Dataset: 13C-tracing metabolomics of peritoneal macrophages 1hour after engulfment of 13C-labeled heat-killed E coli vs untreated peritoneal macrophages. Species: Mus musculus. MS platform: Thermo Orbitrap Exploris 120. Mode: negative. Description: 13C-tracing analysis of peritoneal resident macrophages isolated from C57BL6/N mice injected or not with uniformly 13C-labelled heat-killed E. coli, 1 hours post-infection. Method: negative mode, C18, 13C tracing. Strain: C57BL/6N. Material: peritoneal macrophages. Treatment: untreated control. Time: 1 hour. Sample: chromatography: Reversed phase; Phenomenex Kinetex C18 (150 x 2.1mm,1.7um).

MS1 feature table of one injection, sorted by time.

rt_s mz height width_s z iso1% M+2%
38 193.963 9.0e4 2 - - -
38 83.025 3.8e5 5 - - -
38 173.046 5.8e5 1 - - -
38 116.072 4.1e5 1 - - -
38 101.024 3.5e5 4 - - -
38 219.087 2.7e5 3 - - -
38 87.045 2.1e5 3 - - -
38 341.197 9.5e4 4 - - -
38 303.109 8.1e5 1 - - -
38 327.145 7.9e5 1 - - -
38 217.108 7.8e5 1 - - -
38 85.029 7.5e5 1 - - -
38 201.077 7.4e5 1 - - -
38 183.103 6.9e5 1 - - -
38 331.176 6.5e5 1 - - -
38 197.082 6.4e5 1 - - -
38 145.087 6.3e5 1 - - -
38 259.082 6.3e5 1 - - -
38 129.056 6.2e5 1 - - -
38 169.087 6.2e5 1 - - -
38 121.030 6.1e5 1 - - -
38 373.187 5.9e5 1 - - -
38 159.103 5.8e5 1 - - -
38 247.119 5.5e5 1 - - -
38 211.098 5.5e5 1 - - -
38 403.197 5.5e5 1 - - -
38 355.140 5.4e5 1 - - -
38 261.098 5.1e5 1 - - -
38 143.071 5.1e5 1 - - -
38 301.166 5.1e5 1 - - -
38 157.051 5.1e5 1 - - -
38 239.093 5.1e5 1 - - -
38 289.093 4.8e5 1 - - -
38 159.066 4.7e5 1 - - -
38 101.061 4.3e5 1 - - -
38 301.093 4.0e5 1 - - -
38 173.082 4.0e5 1 - - -
38 229.072 4.0e5 1 - - -
38 183.066 3.9e5 1 - - -
38 199.061 3.9e5 1 - - -
38 227.129 3.8e5 1 - - -
38 137.036 3.5e5 1 - - -
38 187.061 3.5e5 1 - - -
38 145.051 3.4e5 1 - - -
38 241.012 3.4e5 1 - - -
38 313.166 3.3e5 1 - - -
38 245.067 3.2e5 1 - - -
38 155.071 2.7e5 1 - - -
38 369.120 2.7e5 2 - - -
38 233.103 2.7e5 1 - - -
38 247.082 2.4e5 1 - - -
38 129.019 2.4e5 2 - - -
38 113.061 2.3e5 1 - - -
38 189.077 2.2e5 1 - - -
38 99.045 1.9e5 2 - - -
38 112.052 1.8e5 4 - - -
38 155.108 1.6e5 1 - - -
38 136.962 1.1e5 1 - - -
38 210.982 1.0e5 1 - - -
39 207.012 5.9e5 1 - - -
39 182.009 5.7e5 1 - - -
39 229.145 4.2e5 1 - - -
39 208.986 2.9e5 1 - - -
39 262.929 2.8e5 1 - - -
39 200.955 2.4e5 6 - - -
39 164.957 1.7e5 3 - - -
39 74.962 1.5e5 2 - - -
39 118.952 1.0e5 1 - - -
39 178.973 7.2e5 3 - - -
39 159.939 6.7e5 2 - - -
39 260.976 4.4e5 4 - - -
39 161.936 3.0e5 2 - - -
39 268.942 2.4e5 3 - - -
39 173.118 1.9e5 2 - - -
39 129.092 1.1e5 4 - - -
39 215.033 7.2e5 2 - - -
39 282.958 7.1e5 4 - - -
39 118.970 4.2e5 3 - - -
39 101.934 2.6e5 2 - - -
39 350.927 2.6e5 5 - - -
39 131.944 2.0e5 3 - - -
39 350.945 1.8e5 3 - - -
40 364.961 4.9e5 3 - - -
40 329.988 4.2e5 4 - - -
40 173.009 4.2e5 3 - - -
40 490.973 4.1e5 3 - - -
40 71.014 3.0e5 2 - - -
40 666.943 3.0e5 3 - - -
40 204.124 2.2e5 2 - - -
40 635.904 1.9e5 2 - - -
40 772.906 1.5e5 2 - - -
40 342.997 1.5e5 3 - - -
40 908.918 1.3e5 2 - - -
40 586.955 1.3e5 1 - - -
40 320.971 1.1e5 2 - - -
40 502.936 7.3e5 4 - - -
40 638.947 6.6e5 3 1 18 -
40 71.011 5.8e5 6 - - -
40 455.014 5.3e5 3 - - -
40 704.919 5.3e5 2 - - -
40 656.997 5.2e5 2 - - -
40 495.006 5.1e5 2 - - -
40 551.033 4.9e5 2 - - -
40 548.929 4.2e5 2 - - -
40 239.078 4.1e5 2 - - -
40 288.989 3.7e5 3 - - -
40 696.989 3.6e5 2 - - -
40 316.984 3.5e5 3 - - -
40 720.950 3.4e5 2 - - -
40 582.923 3.3e5 2 - - -
40 558.961 3.2e5 1 - - -
40 320.997 3.1e5 4 - - -
40 370.992 3.0e5 3 - - -
40 467.011 2.8e5 2 - - -
40 589.930 2.7e5 2 - - -
40 312.951 2.6e5 4 - - -
40 260.994 2.5e5 2 - - -
40 553.901 2.4e5 3 - - -
40 221.002 2.4e5 4 - - -
40 762.961 2.4e5 2 - - -
40 504.952 2.3e5 3 - - -
40 533.905 2.2e5 3 - - -
40 132.923 2.2e5 3 - - -
40 358.995 2.2e5 3 - - -
40 613.891 2.2e5 2 - - -
40 468.945 2.2e5 3 - - -
40 546.962 2.2e5 3 - - -
40 577.949 2.1e5 2 - - -
40 509.944 2.0e5 2 - - -
40 834.844 2.0e5 2 - - -
40 754.857 2.0e5 2 - - -
40 548.978 1.9e5 2 - - -
40 868.925 1.9e5 1 - - -
40 611.943 1.9e5 2 - - -
40 562.926 1.9e5 2 - - -
40 508.938 1.7e5 3 - - -
40 618.951 1.7e5 2 - - -
40 642.913 1.7e5 2 - - -
40 398.988 1.6e5 2 - - -
40 738.826 1.5e5 1 - - -
40 176.976 1.5e5 5 - - -
40 630.981 1.4e5 1 - - -
40 898.798 1.4e5 2 - - -
40 633.035 1.4e5 2 - - -
40 452.996 1.2e5 1 - - -
40 748.945 1.2e5 1 - - -
40 539.904 1.1e5 2 - - -
40 75.009 8.0e5 4 - - -
40 326.966 7.9e5 4 - - -
40 600.971 6.1e5 2 - - -
40 584.939 5.7e5 3 - - -
40 460.926 5.3e5 5 - - -
40 624.932 4.7e5 3 - - -
40 744.912 4.5e5 3 - - -
40 519.908 3.6e5 2 - - -
40 810.883 3.1e5 3 - - -
40 464.959 3.1e5 2 - - -
40 94.981 3.1e5 3 - - -
40 432.931 3.1e5 4 - - -
40 752.841 3.1e5 4 - - -
40 120.032 3.0e5 16 - - -
40 422.949 2.9e5 3 - - -
40 168.989 2.9e5 3 - - -
40 446.964 2.9e5 3 - - -
40 550.947 2.8e5 2 - - -
40 690.903 2.7e5 2 - - -
40 596.937 2.4e5 3 - - -
40 514.934 2.3e5 4 - - -
40 648.893 2.3e5 3 - - -
40 488.939 2.2e5 2 - - -
40 630.932 2.2e5 2 - - -
40 706.935 2.2e5 2 - - -
40 632.862 2.1e5 5 - - -
40 476.957 2.1e5 3 - - -
40 512.900 2.1e5 3 - - -
40 572.975 2.0e5 2 - - -
40 730.896 2.0e5 3 - - -
40 340.945 2.0e5 4 - - -
40 570.942 2.0e5 2 - - -
40 382.956 2.0e5 3 - - -
40 603.928 1.9e5 2 - - -
40 537.017 1.9e5 2 - - -
40 138.999 1.8e5 6 - - -
40 485.003 1.7e5 2 - - -
40 153.015 1.6e5 4 - - -
40 590.988 1.6e5 2 - - -
40 802.953 1.5e5 2 - - -
40 570.924 1.4e5 2 - - -
40 590.851 1.4e5 5 - - -
40 488.920 1.4e5 4 - - -
40 664.925 1.3e5 1 - - -
40 788.937 1.3e5 2 - - -
40 194.989 1.1e5 2 - - -
40 760.886 1.1e5 2 - - -
40 622.916 7.3e5 3 1 25 -
40 646.877 6.0e5 3 1 31 -
40 728.881 5.4e5 3 - - -
40 662.909 5.2e5 3 1 32 -
40 508.964 4.7e5 3 - - -
40 466.954 4.5e5 4 - - -
40 608.901 3.8e5 3 - - -
40 590.967 3.6e5 3 - - -
40 560.909 3.2e5 3 - - -
40 642.981 2.7e5 2 - - -
40 521.925 2.5e5 3 - - -
40 500.919 2.4e5 3 - - -
40 606.883 1.9e5 2 - - -
40 483.966 1.8e5 1 - - -
40 882.767 1.8e5 5 - - -
40 565.881 1.7e5 3 - - -
40 212.979 1.6e5 4 - - -
40 892.886 1.6e5 2 - - -
40 524.968 1.6e5 1 - - -
40 610.935 1.6e5 2 - - -
40 576.952 1.5e5 2 - - -
40 466.975 1.5e5 3 - - -
40 124.002 1.5e5 4 - - -
40 874.836 1.4e5 2 - - -
40 185.118 1.4e5 6 - - -
40 524.996 1.3e5 2 - - -
40 142.999 1.2e5 2 - - -
40 584.870 1.1e5 4 - - -
41 580.906 6.2e5 5 1 37 -
41 686.870 6.0e5 3 - - -
41 408.969 5.9e5 4 - - -
41 360.990 5.8e5 3 - - -
41 680.958 5.4e5 3 - - -
41 507.927 5.4e5 3 - - -
41 157.012 4.2e5 3 - - -
41 528.932 3.8e5 2 1 45 -
41 710.831 3.5e5 5 - - -
41 786.922 3.4e5 2 - - -
41 428.022 3.4e5 3 - - -
41 442.993 3.3e5 3 - - -
41 403.000 3.1e5 3 - - -
41 601.911 3.1e5 2 - - -
41 594.903 2.9e5 2 - - -
41 591.025 2.6e5 2 - - -
41 534.942 2.6e5 2 - - -
41 630.960 2.5e5 2 - - -
41 531.888 2.5e5 4 - - -
41 276.992 2.5e5 3 - - -
41 495.946 2.4e5 2 - - -
41 478.906 2.2e5 4 - - -
41 826.915 2.2e5 2 - - -
41 499.912 2.2e5 3 - - -
41 850.875 2.2e5 2 - - -
41 129.019 2.0e5 1 - - -
41 816.796 2.0e5 3 - - -
41 480.923 1.9e5 2 - - -
41 332.004 1.8e5 3 - - -
41 346.974 1.8e5 3 - - -
41 437.904 1.7e5 5 - - -
41 440.998 1.4e5 2 - - -
41 307.028 1.3e5 3 - - -
41 696.931 1.3e5 2 - - -
41 682.973 1.3e5 2 - - -
41 580.876 1.2e5 1 - - -
41 692.781 1.2e5 5 - - -
41 262.955 8.3e5 5 - - -
41 420.933 6.5e5 5 - - -
41 142.996 6.3e5 5 - - -
41 426.961 5.6e5 3 - - -
41 670.839 4.9e5 5 - - -
41 542.929 4.7e5 4 - - -
41 128.005 4.1e5 4 - - -
41 768.872 3.4e5 3 - - -
41 614.929 3.0e5 2 - - -
41 566.890 2.8e5 3 - - -
41 552.894 2.7e5 3 - - -
41 569.934 2.7e5 2 - - -
41 792.834 2.5e5 3 - - -
41 557.953 2.5e5 2 - - -
41 536.948 2.4e5 2 - - -
41 412.946 2.2e5 3 - - -
41 218.950 2.1e5 5 - - -
41 714.865 2.0e5 3 - - -
41 688.886 2.0e5 2 - - -
41 702.844 1.8e5 4 - - -
41 600.913 1.7e5 2 - - -
41 545.886 1.5e5 2 - - -
41 589.901 1.4e5 1 - - -
41 659.866 1.4e5 2 - - -
41 128.981 1.4e5 2 - - -
41 397.975 1.3e5 3 - - -
41 644.859 1.3e5 2 - - -
41 558.902 1.3e5 3 - - -
41 459.915 1.2e5 5 - - -
41 528.913 1.1e5 4 - - -
41 406.917 1.1e5 4 - - -
41 630.903 9.4e4 1 - - -
41 495.918 9.4e4 2 - - -
41 532.926 4.4e5 3 - - -
41 548.957 4.0e5 3 - - -
41 572.890 2.5e5 3 - - -
41 278.987 2.4e5 4 - - -
41 487.931 2.2e5 3 - - -
41 634.897 2.2e5 2 - - -
41 726.805 2.2e5 4 - - -
41 638.890 2.1e5 3 - - -
41 452.938 2.1e5 3 - - -
41 466.926 2.0e5 3 - - -
41 593.895 2.0e5 3 - - -
41 678.883 1.9e5 2 - - -
41 599.959 1.9e5 2 - - -
41 494.949 1.8e5 3 - - -
41 654.921 1.8e5 2 - - -
41 720.893 1.7e5 3 - - -
41 672.854 1.6e5 3 - - -
41 768.816 1.6e5 3 - - -
41 428.977 1.4e5 2 - - -
41 524.880 1.4e5 2 - - -
41 490.936 1.3e5 2 - - -
41 536.919 1.3e5 1 - - -
41 466.897 1.2e5 3 - - -
41 542.871 1.2e5 3 - - -
41 625.872 1.1e5 2 - - -
41 74.962 1.0e5 2 - - -
41 624.874 1.0e5 2 - - -
41 156.991 6.9e5 5 - - -
41 572.918 2.6e5 3 - - -
41 300.953 2.5e5 4 - - -
41 840.756 2.3e5 5 - - -
41 370.935 2.1e5 5 - - -
41 115.001 1.8e5 4 - - -
41 114.980 1.5e5 5 - - -
41 518.910 1.4e5 4 - - -
41 744.854 1.3e5 2 - - -
41 234.981 9.3e4 3 - - -
42 564.874 8.2e5 5 - - -
42 302.948 6.0e5 5 - - -
42 384.951 5.8e5 5 - - -
42 604.867 5.8e5 5 - - -
42 450.923 4.3e5 5 - - -
42 490.915 3.7e5 5 - - -
42 652.789 3.6e5 4 1 28 -
42 776.803 3.0e5 4 - - -
42 620.841 2.2e5 5 - - -
42 550.859 2.1e5 5 - - -
42 596.879 1.8e5 5 - - -
42 476.899 1.8e5 4 - - -
42 436.907 1.6e5 4 - - -
42 470.890 1.6e5 3 - - -
42 173.104 1.5e5 4 - - -
42 500.861 9.4e4 3 - - -
42 338.930 6.0e5 6 - - -
42 612.797 5.8e5 4 - - -
42 628.828 4.6e5 5 - - -
42 506.832 3.9e5 4 - - -
42 734.792 3.6e5 5 - - -
42 526.897 3.2e5 5 - - -
42 580.848 3.0e5 4 - - -
42 750.766 2.7e5 4 - - -
42 800.764 2.5e5 4 - - -
42 248.939 2.1e5 5 - - -
42 710.774 2.1e5 3 - - -
42 394.896 1.8e5 4 - - -
42 702.786 1.4e5 3 - - -
42 141.022 1.4e5 6 - - -
42 582.864 8.2e4 3 - - -
42 498.902 8.3e5 5 - - -
42 220.945 7.8e5 4 - - -
42 588.835 6.8e5 5 - - -
42 378.922 5.9e5 5 - - -
42 326.909 5.8e5 4 - - -
42 474.884 4.2e5 4 - - -
42 440.861 4.1e5 3 - - -
42 556.887 3.6e5 4 - - -
42 296.919 3.4e5 6 - - -
42 538.838 3.2e5 4 - - -
42 604.810 3.0e5 3 - - -
42 484.887 2.3e5 5 - - -
42 402.884 2.1e5 3 - - -
42 840.699 2.1e5 3 - - -
42 288.932 2.0e5 5 - - -
42 930.689 1.8e5 3 - - -
42 792.777 1.8e5 3 - - -
42 262.929 1.8e5 3 - - -
42 347.886 1.7e5 1 - - -
42 408.855 1.6e5 3 - - -
42 562.799 1.5e5 3 - - -
42 408.884 1.5e5 5 - - -
42 620.783 1.2e5 3 - - -
42 157.087 1.1e5 57 - - -
42 258.942 1.0e5 2 - - -
42 490.887 9.8e4 2 - - -
42 946.720 9.4e4 3 - - -
42 164.957 9.4e4 4 - - -
42 375.869 9.4e4 2 - - -
42 566.833 9.1e4 3 - - -
42 574.820 9.1e4 1 - - -
42 452.876 9.0e4 3 - - -
42 343.995 8.5e4 13 - - -
42 946.663 8.0e4 2 - - -
42 372.927 8.0e4 2 - - -
42 284.898 8.0e4 2 - - -
42 346.911 7.6e4 3 - - -
43 400.868 8.0e5 4 - - -
43 268.924 7.6e5 3 - - -
43 286.916 7.5e5 4 - - -
